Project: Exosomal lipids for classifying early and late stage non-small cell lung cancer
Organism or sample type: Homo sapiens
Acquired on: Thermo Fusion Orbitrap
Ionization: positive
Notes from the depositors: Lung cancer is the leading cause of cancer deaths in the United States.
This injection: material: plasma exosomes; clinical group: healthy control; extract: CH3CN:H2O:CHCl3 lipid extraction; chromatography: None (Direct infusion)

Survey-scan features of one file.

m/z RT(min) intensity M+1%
205.088 4.53 7.4e2 -
1203.425 4.53 7.2e2 -
342.312 4.53 4.6e2 -
905.754 4.82 7.6e5 -
353.136 4.82 6.7e5 -
678.479 4.91 1.1e6 -
502.374 4.91 9.3e5 -
635.456 4.91 3.6e5 -
591.430 4.91 3.4e5 -
384.217 4.91 3.1e5 -
402.228 4.91 2.7e5 -
822.754 5.00 1.3e6 -
949.805 5.00 2.0e5 -
1317.208 5.00 1.8e5 -
854.584 5.00 1.7e5 -
855.741 5.09 6.9e5 -
884.775 5.09 2.3e5 -
686.439 5.09 2.3e5 -
702.563 5.09 2.2e5 -
414.321 5.09 2.1e5 -
221.181 5.09 2.1e5 -
490.265 5.09 2.0e5 -
393.755 5.09 1.9e5 -
757.622 5.09 1.8e5 -
282.191 5.09 1.8e5 -
901.805 5.18 7.6e6 -
903.820 5.18 6.6e6 -
785.588 5.18 3.6e6 -
851.789 5.18 3.2e6 -
879.741 5.18 3.2e6 -
808.585 5.18 3.1e6 -
924.801 5.18 1.3e6 -
546.400 5.18 1.1e6 28
634.453 5.18 1.1e6 -
590.426 5.18 1.1e6 -
813.620 5.18 1.1e6 -
722.505 5.18 8.1e5 34
778.590 5.18 7.0e5 -
836.616 5.18 6.5e5 -
458.348 5.18 5.9e5 -
